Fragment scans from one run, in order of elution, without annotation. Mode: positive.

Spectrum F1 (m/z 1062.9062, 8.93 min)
m/z 413.2675, 11 / 672.6242, 100 / 1045.8403, 6 / 1062.8993, 55

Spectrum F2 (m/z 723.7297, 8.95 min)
m/z 74.0982, 13 / 88.1145, 3 / 264.2675, 9 / 369.3560, 4 / 370.3546, 5 / 608.5767, 2 / 632.6317, 53 / 650.6457, 21 / 688.5695, 2 / 723.7327, 100

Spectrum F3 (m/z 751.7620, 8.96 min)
m/z 88.1144, 27 / 102.1280, 27 / 632.6395, 12 / 634.6432, 23 / 639.4907, 10 / 650.6458, 6 / 652.6570, 21 / 710.3814, 73 / 711.3725, 15 / 751.7607, 100

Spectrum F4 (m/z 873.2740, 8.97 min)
m/z 59.0639, 6 / 184.0731, 8 / 575.4957, 2 / 786.5984, 59 / 786.6698, 2 / 814.5812, 4 / 815.6949, 8 / 851.7061, 4 / 873.2643, 100

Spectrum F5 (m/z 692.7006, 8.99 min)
m/z 59.0633, 13 / 339.2952, 5 / 369.3521, 6 / 577.5197, 18 / 601.5213, 7 / 634.6375, 3 / 657.5527, 5 / 674.6970, 4 / 675.6360, 6 / 692.7034, 100

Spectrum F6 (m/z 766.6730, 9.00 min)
m/z 88.1138, 12 / 100.1142, 1 / 102.1281, 1 / 184.0737, 2 / 486.3560, 1 / 581.5449, 1 / 625.5079, 1 / 707.4971, 1 / 766.6677, 100

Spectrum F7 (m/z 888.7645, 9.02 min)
m/z 261.2213, 2 / 573.4888, 7 / 575.5045, 10 / 597.4869, 17 / 787.6030, 4 / 801.6837, 6 / 815.6959, 3 / 835.7122, 5 / 853.7245, 100 / 888.7593, 53

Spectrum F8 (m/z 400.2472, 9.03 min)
m/z 74.0948, 8 / 88.0749, 4 / 88.1129, 100 / 121.0647, 3 / 133.0920, 6 / 165.0903, 3 / 271.1521, 8 / 271.1674, 2 / 383.2843, 9 / 400.2529, 60

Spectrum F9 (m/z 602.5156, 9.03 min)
m/z 88.1137, 52 / 133.0858, 2 / 417.2511, 4 / 537.2507, 2 / 567.5512, 2 / 584.5682, 2 / 602.5239, 100

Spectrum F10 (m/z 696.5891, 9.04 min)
m/z 293.2091, 11 / 311.2207, 7 / 369.3520, 90 / 423.3427, 7 / 581.5396, 100 / 661.5699, 8 / 661.6634, 7 / 674.6483, 13 / 678.6716, 47 / 696.5885, 94

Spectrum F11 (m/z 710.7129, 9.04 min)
m/z 59.0634, 13 / 88.1152, 1 / 411.3441, 3 / 439.3798, 3 / 465.3947, 1 / 493.4256, 9 / 521.4624, 4 / 647.6511, 2 / 652.6545, 3 / 710.7107, 100

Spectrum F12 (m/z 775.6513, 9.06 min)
m/z 59.0638, 5 / 184.0733, 11 / 185.0750, 2 / 445.1998, 1 / 475.4921, 1 / 674.6475, 4 / 690.5701, 5 / 715.4572, 19 / 757.7100, 1 / 775.6519, 100

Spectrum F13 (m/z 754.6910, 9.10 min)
m/z 88.1133, 28 / 495.4424, 1 / 523.4684, 1 / 551.5121, 1 / 653.6589, 1 / 696.6453, 1 / 719.6055, 1 / 754.6851, 100

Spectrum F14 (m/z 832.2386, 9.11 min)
m/z 88.1124, 2 / 184.0730, 4 / 221.0855, 3 / 281.0500, 7 / 355.0706, 21 / 429.0857, 4 / 503.1038, 4 / 649.5240, 3 / 773.5049, 4 / 832.2360, 100

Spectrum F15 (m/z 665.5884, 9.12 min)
m/z 264.2684, 18 / 265.2717, 16 / 282.2789, 3 / 283.2828, 3 / 369.3506, 4 / 370.3560, 5 / 617.6428, 2 / 629.6417, 9 / 647.6531, 100 / 648.5742, 2

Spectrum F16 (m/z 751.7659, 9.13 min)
m/z 59.0630, 36 / 88.1132, 32 / 264.2666, 2 / 628.6301, 3 / 634.6451, 5 / 646.6507, 19 / 652.6649, 13 / 664.6575, 6 / 751.7625, 100

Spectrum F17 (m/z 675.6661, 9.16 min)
m/z 360.3522, 31 / 640.6264, 100 / 658.6388, 3 / 675.6649, 11

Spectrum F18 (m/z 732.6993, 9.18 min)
m/z 74.0984, 4 / 88.1135, 13 / 133.0867, 1 / 184.0738, 10 / 337.2399, 2 / 547.3363, 5 / 696.5939, 4 / 715.6257, 3 / 730.3923, 1 / 732.6967, 100

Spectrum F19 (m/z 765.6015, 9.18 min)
m/z 343.2600, 1 / 344.2628, 1 / 580.5400, 3 / 624.5065, 1 / 664.6540, 2 / 680.6184, 37 / 683.6185, 2 / 683.6419, 1 / 703.6004, 10 / 765.5955, 100

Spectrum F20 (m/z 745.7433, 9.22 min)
m/z 88.0769, 5 / 88.1132, 46 / 745.7394, 100

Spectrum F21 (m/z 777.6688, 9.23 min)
m/z 59.0638, 8 / 184.0717, 1 / 592.3547, 2 / 641.6293, 12 / 675.6911, 2 / 676.6547, 1 / 676.6807, 3 / 717.5972, 2 / 760.7366, 2 / 777.6703, 100

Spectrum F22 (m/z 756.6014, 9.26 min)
m/z 100.1151, 1 / 184.0708, 1 / 337.2418, 18 / 365.1391, 1 / 397.2937, 2 / 416.3121, 1 / 642.6345, 2 / 696.5807, 28 / 714.5752, 1 / 756.6052, 100

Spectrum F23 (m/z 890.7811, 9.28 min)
m/z 261.2204, 6 / 573.4871, 17 / 577.5176, 26 / 591.4925, 4 / 599.5048, 24 / 617.5069, 4 / 837.7332, 9 / 855.7419, 100 / 873.7429, 5 / 890.7756, 71

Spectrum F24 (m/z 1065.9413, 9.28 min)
m/z 149.0233, 9 / 167.0343, 5 / 279.1564, 7 / 391.2850, 100 / 640.6255, 64 / 658.6431, 6 / 675.6693, 38 / 1048.8521, 5 / 1048.8865, 9 / 1065.9561, 20

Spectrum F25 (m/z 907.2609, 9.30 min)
m/z 184.0730, 7 / 221.0837, 3 / 281.0514, 3 / 341.0172, 3 / 342.0178, 2 / 355.0700, 7 / 356.0712, 4 / 429.0886, 9 / 430.0887, 8 / 907.2573, 100

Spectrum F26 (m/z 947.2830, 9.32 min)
m/z 59.0635, 5 / 184.0722, 1 / 804.6211, 1 / 846.6645, 1 / 849.6007, 1 / 860.7040, 1 / 887.5450, 1 / 887.5945, 1 / 889.5979, 1 / 947.2833, 100

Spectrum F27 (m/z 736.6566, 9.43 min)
m/z 74.0975, 6 / 179.0005, 4 / 431.2841, 8 / 439.3802, 9 / 449.2947, 3 / 495.4428, 4 / 519.4392, 11 / 701.5685, 15 / 719.5860, 4 / 736.6465, 100

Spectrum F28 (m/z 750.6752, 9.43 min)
m/z 88.1130, 16 / 451.3779, 1 / 493.4237, 2 / 521.4575, 1 / 549.4772, 1 / 550.5517, 1 / 715.5872, 1 / 732.7212, 1 / 733.6601, 1 / 750.6713, 100

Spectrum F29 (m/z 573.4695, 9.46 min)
m/z 59.0641, 13 / 69.0680, 2 / 573.4655, 100

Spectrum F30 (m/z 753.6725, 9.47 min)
m/z 59.0633, 7 / 88.1133, 4 / 89.1126, 2 / 694.4807, 2 / 694.5076, 3 / 718.5994, 2 / 736.6127, 3 / 743.6110, 8 / 743.6387, 2 / 753.6688, 100

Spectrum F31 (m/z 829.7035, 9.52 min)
m/z 59.0634, 1 / 184.0730, 10 / 646.5039, 1 / 742.5641, 1 / 744.6251, 1 / 769.6313, 4 / 771.6343, 2 / 811.6958, 1 / 812.6723, 1 / 829.7042, 100

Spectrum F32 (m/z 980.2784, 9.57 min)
m/z 221.0834, 3 / 281.0504, 8 / 341.0168, 3 / 355.0695, 8 / 415.0366, 2 / 429.0876, 11 / 503.1052, 10 / 963.2493, 2 / 963.7272, 13 / 980.2755, 100

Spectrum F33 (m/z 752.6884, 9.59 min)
m/z 88.1133, 10 / 453.3930, 9 / 467.4113, 5 / 479.4088, 5 / 481.4255, 8 / 493.4299, 7 / 507.4423, 10 / 521.4554, 8 / 535.4725, 14 / 752.6822, 100

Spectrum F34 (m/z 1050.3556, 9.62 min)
m/z 88.1132, 27 / 795.6385, 3 / 822.6418, 11 / 990.6351, 1 / 997.6530, 4 / 999.7740, 2 / 999.8163, 2 / 1041.1598, 3 / 1047.0248, 2 / 1050.3523, 100

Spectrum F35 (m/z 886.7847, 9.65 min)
m/z 88.0764, 1 / 88.1133, 23 / 573.4850, 1 / 575.5015, 16 / 599.5026, 2 / 601.5174, 4 / 603.5317, 1 / 869.7188, 3 / 883.9233, 1 / 886.7778, 100

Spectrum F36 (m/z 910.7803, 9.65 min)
m/z 88.1136, 13 / 313.2720, 9 / 575.4977, 6 / 589.4739, 7 / 589.4975, 3 / 599.5027, 100 / 601.5049, 3 / 603.5323, 2 / 637.4823, 4 / 893.7246, 27

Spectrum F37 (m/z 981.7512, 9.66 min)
m/z 281.0492, 10 / 355.0734, 7 / 429.0861, 7 / 503.1100, 6 / 795.6664, 5 / 821.6545, 6 / 877.6260, 5 / 880.7129, 5 / 964.7289, 100 / 981.7584, 42

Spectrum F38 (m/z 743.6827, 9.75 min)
m/z 468.4152, 12 / 469.4120, 22 / 470.4214, 15 / 497.4421, 13 / 498.4523, 13 / 524.4689, 6 / 525.4800, 14 / 526.4847, 12 / 554.5134, 6 / 743.6834, 100

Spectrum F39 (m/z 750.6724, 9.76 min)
m/z 88.1138, 45 / 390.2743, 4 / 494.4335, 5 / 522.4653, 7 / 550.4861, 6 / 617.1570, 2 / 683.6659, 3 / 732.7658, 3 / 745.6364, 3 / 750.6695, 100

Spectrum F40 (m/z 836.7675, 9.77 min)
m/z 88.1138, 44 / 549.4865, 1 / 577.5182, 11 / 777.5840, 1 / 836.7631, 100

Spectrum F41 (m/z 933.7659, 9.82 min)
m/z 59.0629, 3 / 633.5226, 1 / 634.5337, 2 / 832.7010, 2 / 846.6790, 2 / 848.6741, 8 / 873.5302, 2 / 873.6475, 30 / 874.6381, 2 / 933.7604, 100

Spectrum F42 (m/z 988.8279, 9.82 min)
m/z 88.1132, 12 / 677.5344, 2 / 797.6520, 2 / 824.6730, 3 / 848.6783, 2 / 907.5256, 7 / 923.5651, 2 / 928.6259, 2 / 953.5934, 4 / 988.8257, 100

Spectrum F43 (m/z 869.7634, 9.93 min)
m/z 339.2897, 16 / 522.4610, 16 / 523.4713, 25 / 524.4747, 32 / 547.4719, 60 / 548.4753, 100 / 570.4589, 21 / 625.5153, 27 / 626.5222, 67 / 852.7117, 57

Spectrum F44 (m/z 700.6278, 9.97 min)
m/z 55.0209, 2 / 143.0149, 16 / 413.3073, 25 / 580.5319, 4 / 580.5547, 4 / 602.5242, 9 / 683.6011, 100 / 700.6318, 44

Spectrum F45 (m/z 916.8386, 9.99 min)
m/z 88.1135, 23 / 575.5076, 11 / 577.5197, 18 / 601.5146, 32 / 603.5306, 42 / 604.5377, 78 / 605.5400, 100 / 617.5070, 24 / 619.5311, 11 / 899.7545, 40

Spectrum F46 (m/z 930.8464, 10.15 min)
m/z 74.0987, 3 / 75.1006, 1 / 101.1095, 1 / 102.1286, 22 / 468.3514, 1 / 469.3691, 1 / 898.7495, 1 / 927.8343, 1 / 928.7427, 2 / 930.8373, 100

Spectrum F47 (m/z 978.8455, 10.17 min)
m/z 74.0980, 5 / 100.1128, 2 / 575.4982, 1 / 576.5054, 1 / 599.4907, 1 / 877.7225, 3 / 925.7895, 3 / 943.8047, 3 / 961.8881, 1 / 978.8423, 100

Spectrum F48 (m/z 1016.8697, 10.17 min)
m/z 88.1124, 9 / 603.5318, 3 / 931.7852, 2 / 956.6873, 9 / 956.7209, 11 / 957.6901, 6 / 978.7486, 5 / 999.6525, 4 / 999.7079, 8 / 1016.8607, 100

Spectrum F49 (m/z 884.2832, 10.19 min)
m/z 563.4999, 100 / 577.5177, 29 / 579.8246, 28 / 580.8265, 26 / 585.4906, 20 / 611.5034, 21 / 625.5170, 22 / 866.8287, 61 / 867.7457, 25 / 884.2809, 95

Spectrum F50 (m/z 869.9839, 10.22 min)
m/z 88.1130, 19 / 184.0721, 13 / 250.2533, 8 / 548.4702, 16 / 569.4628, 7 / 572.5698, 8 / 572.5984, 11 / 598.5934, 21 / 782.5678, 100 / 852.7964, 15

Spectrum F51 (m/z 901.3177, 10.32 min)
m/z 577.5183, 24 / 578.5220, 77 / 579.5247, 100 / 580.5267, 35 / 601.5157, 60 / 602.5206, 50 / 603.5316, 22 / 604.5379, 19 / 627.5225, 28 / 884.7686, 30

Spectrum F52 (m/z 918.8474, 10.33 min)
m/z 88.1136, 44 / 612.8846, 1 / 613.8898, 15 / 614.8962, 12 / 918.8441, 100

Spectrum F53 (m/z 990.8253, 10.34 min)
m/z 88.1145, 4 / 132.1366, 5 / 134.0730, 4 / 575.5057, 10 / 617.5168, 5 / 905.7433, 6 / 905.7660, 14 / 930.7135, 100 / 931.6948, 6 / 973.8403, 8

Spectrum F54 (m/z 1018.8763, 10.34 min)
m/z 88.1130, 17 / 854.6945, 3 / 957.7122, 3 / 958.7399, 12 / 959.7684, 4 / 1000.7168, 4 / 1001.6502, 5 / 1001.6890, 18 / 1001.7118, 8 / 1018.8695, 100

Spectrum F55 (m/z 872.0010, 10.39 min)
m/z 184.0718, 19 / 550.4837, 14 / 572.5705, 74 / 575.5259, 14 / 576.5369, 19 / 598.4777, 44 / 598.5771, 15 / 600.6006, 10 / 784.5950, 100 / 854.8358, 17

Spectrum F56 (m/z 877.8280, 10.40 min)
m/z 575.5004, 10 / 576.5054, 47 / 577.5096, 77 / 578.5156, 100 / 579.5245, 79 / 580.5280, 61 / 602.5206, 43 / 603.5250, 94 / 604.5284, 82 / 860.7684, 25

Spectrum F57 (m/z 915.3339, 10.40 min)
m/z 609.8663, 8 / 610.8710, 68 / 611.8774, 69 / 612.8834, 51 / 613.8900, 22 / 614.8940, 3 / 915.3295, 100

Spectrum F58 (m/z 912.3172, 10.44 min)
m/z 591.5328, 9 / 607.8495, 21 / 608.8576, 22 / 609.8653, 23 / 610.8698, 16 / 611.8753, 12 / 612.8879, 6 / 894.8578, 11 / 895.7779, 3 / 912.3140, 100

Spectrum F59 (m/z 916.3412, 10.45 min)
m/z 610.8720, 5 / 611.8793, 50 / 612.8851, 46 / 613.8915, 19 / 614.8962, 2 / 916.3375, 100

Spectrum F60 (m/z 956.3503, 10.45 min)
m/z 74.0983, 17 / 673.5380, 7 / 699.5232, 10 / 953.7354, 8 / 956.3596, 100

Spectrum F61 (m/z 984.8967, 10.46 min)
m/z 88.1139, 1 / 100.1127, 1 / 101.1109, 1 / 102.1291, 18 / 984.8870, 100

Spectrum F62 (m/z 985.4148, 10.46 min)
m/z 88.1135, 11 / 101.1134, 1 / 102.1293, 12 / 103.0879, 1 / 103.1344, 1 / 356.0699, 1 / 507.1005, 1 / 985.4089, 100

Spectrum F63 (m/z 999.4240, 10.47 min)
m/z 88.1143, 25 / 100.1155, 10 / 102.1292, 15 / 116.1431, 22 / 117.1460, 4 / 429.0862, 4 / 445.1189, 6 / 893.7590, 12 / 982.6755, 6 / 999.4238, 100

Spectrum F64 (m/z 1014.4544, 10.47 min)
m/z 102.1311, 8 / 116.1482, 11 / 144.1378, 2 / 603.5374, 5 / 915.8929, 3 / 929.7590, 9 / 931.7764, 6 / 932.7803, 100 / 956.7555, 10

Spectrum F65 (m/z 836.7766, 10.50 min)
m/z 184.0734, 4 / 535.4720, 8 / 537.4894, 15 / 549.4791, 5 / 551.5062, 7 / 563.5027, 24 / 565.5179, 5 / 577.5180, 11 / 579.5356, 19 / 836.7685, 100

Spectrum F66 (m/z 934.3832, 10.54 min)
m/z 74.0984, 16 / 100.1122, 5 / 102.1283, 100 / 577.5243, 4 / 613.8925, 20 / 628.9209, 3 / 629.9200, 33 / 630.9177, 8 / 651.5344, 4 / 934.3785, 74

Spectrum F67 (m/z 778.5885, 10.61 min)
m/z 116.1436, 38 / 221.0507, 8 / 369.3487, 5 / 461.2923, 6 / 473.3371, 7 / 617.1688, 8 / 743.6198, 28 / 761.6285, 12 / 761.6694, 5 / 778.5870, 100

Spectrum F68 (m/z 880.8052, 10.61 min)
m/z 577.5157, 11 / 578.5201, 11 / 579.5264, 20 / 580.5272, 23 / 581.5330, 18 / 603.5335, 6 / 605.5395, 12 / 606.5388, 15 / 607.5554, 5 / 880.8149, 100

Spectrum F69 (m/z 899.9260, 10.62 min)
m/z 339.2872, 24 / 577.5197, 42 / 578.5188, 100 / 599.5032, 15 / 600.5148, 61 / 600.6085, 85 / 602.5239, 33 / 625.5156, 17 / 882.7560, 27 / 882.7859, 32

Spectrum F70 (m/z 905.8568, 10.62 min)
m/z 602.5221, 19 / 603.5270, 48 / 604.5356, 78 / 605.5427, 100 / 606.5460, 90 / 607.5578, 34 / 608.5593, 28 / 631.5582, 5 / 632.5663, 6 / 888.7985, 15

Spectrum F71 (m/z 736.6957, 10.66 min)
m/z 88.0774, 29 / 88.1137, 100 / 116.1440, 7 / 179.0023, 5 / 184.0713, 11 / 431.2838, 6 / 683.5725, 6 / 701.5721, 22 / 719.5957, 6 / 719.7545, 3

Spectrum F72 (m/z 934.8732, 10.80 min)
m/z 603.5308, 18 / 604.5329, 30 / 605.5351, 50 / 606.5440, 39 / 607.5491, 21 / 632.5704, 21 / 633.5723, 57 / 634.5787, 100 / 635.5814, 85 / 649.5164, 98

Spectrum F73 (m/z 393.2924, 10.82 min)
m/z 71.0868, 8 / 102.1314, 7 / 149.0227, 76 / 150.0271, 100 / 151.0282, 44 / 167.0374, 7 / 168.0408, 14 / 280.1636, 25 / 281.1637, 11 / 393.2886, 68

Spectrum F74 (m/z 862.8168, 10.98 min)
m/z 563.5379, 52 / 565.5529, 44 / 575.5031, 9 / 577.5182, 11 / 589.5540, 77 / 591.5681, 6 / 603.5331, 5 / 645.6185, 6 / 845.7921, 16 / 862.8168, 100

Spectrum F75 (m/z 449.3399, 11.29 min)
m/z 59.0630, 50 / 88.1121, 4 / 89.1174, 3 / 102.1294, 4 / 348.1973, 5 / 362.2518, 4 / 368.3348, 4 / 388.9586, 3 / 431.3538, 5 / 449.3389, 100

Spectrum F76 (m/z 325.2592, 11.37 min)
m/z 84.0831, 12 / 88.1135, 100 / 183.1149, 12 / 196.1470, 12 / 208.1674, 28 / 223.0990, 17 / 238.1574, 29 / 242.1846, 13 / 264.9899, 26 / 308.2589, 30

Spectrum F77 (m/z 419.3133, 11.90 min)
m/z 71.0878, 10 / 85.1022, 6 / 88.1137, 6 / 127.1479, 9 / 149.0227, 51 / 275.1626, 11 / 293.1744, 5 / 384.3233, 7 / 402.3440, 8 / 419.3152, 100

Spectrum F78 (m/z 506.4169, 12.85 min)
m/z 88.1129, 14 / 116.1438, 100 / 506.4194, 32

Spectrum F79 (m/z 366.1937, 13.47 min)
m/z 88.1130, 62 / 201.0457, 12 / 223.1069, 4 / 279.0928, 100 / 282.1815, 3 / 331.2546, 3 / 349.2675, 3

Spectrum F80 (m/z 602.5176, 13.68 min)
m/z 88.1131, 100 / 133.0871, 4 / 177.1133, 3 / 415.2509, 5 / 416.2522, 9 / 417.2597, 17 / 496.8901, 5 / 525.2132, 4 / 585.3638, 3 / 585.4432, 7

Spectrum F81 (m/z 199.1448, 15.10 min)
m/z 57.9378, 10 / 98.9620, 17 / 98.9759, 80 / 116.9481, 16 / 157.0967, 25 / 157.9519, 8 / 157.9744, 74 / 158.0121, 67 / 180.9793, 11 / 199.1441, 100

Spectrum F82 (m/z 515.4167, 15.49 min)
m/z 88.1135, 12 / 89.1153, 3 / 115.0202, 4 / 125.1091, 3 / 143.0161, 20 / 329.2147, 29 / 414.2685, 5 / 437.2119, 11 / 455.2211, 24 / 515.4146, 100

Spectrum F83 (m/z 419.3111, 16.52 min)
m/z 71.0866, 8 / 85.1024, 6 / 88.1140, 5 / 127.1486, 6 / 149.0238, 51 / 275.1653, 11 / 293.1745, 6 / 358.9525, 5 / 402.3437, 8 / 419.3146, 100

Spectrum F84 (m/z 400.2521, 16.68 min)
m/z 74.0989, 3 / 88.1135, 100 / 102.1289, 2 / 271.1540, 6 / 382.3221, 3 / 383.2809, 9 / 400.2489, 55

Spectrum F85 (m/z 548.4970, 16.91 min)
m/z 88.1141, 4 / 107.0496, 17 / 149.0596, 39 / 163.1114, 5 / 167.0696, 20 / 205.1218, 3 / 419.3523, 90 / 475.4145, 100 / 531.4764, 16 / 548.5031, 93

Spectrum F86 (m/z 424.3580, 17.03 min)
m/z 88.1131, 5 / 89.0611, 10 / 133.0861, 16 / 177.1110, 4 / 195.1219, 3 / 239.1486, 89 / 323.2215, 3 / 407.3361, 36 / 424.3617, 100

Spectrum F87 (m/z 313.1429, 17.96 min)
m/z 65.0422, 3 / 91.0553, 74 / 121.0292, 3 / 149.0232, 100 / 164.9191, 3 / 205.0849, 32 / 212.1310, 3 / 239.0699, 5 / 296.1911, 3 / 313.1441, 56

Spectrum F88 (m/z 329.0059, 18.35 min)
m/z 98.9855, 89 / 162.9302, 7 / 174.9912, 35 / 176.9880, 16 / 250.9990, 17 / 252.9969, 31 / 312.1546, 7 / 312.2201, 7 / 312.2621, 11 / 329.0061, 100

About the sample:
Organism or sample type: Homo sapiens
Study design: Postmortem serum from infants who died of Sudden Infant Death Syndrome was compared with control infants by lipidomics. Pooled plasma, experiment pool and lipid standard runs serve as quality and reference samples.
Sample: material: postmortem serum; clinical group: Sudden Infant Death Syndrome; method: positive mode
Data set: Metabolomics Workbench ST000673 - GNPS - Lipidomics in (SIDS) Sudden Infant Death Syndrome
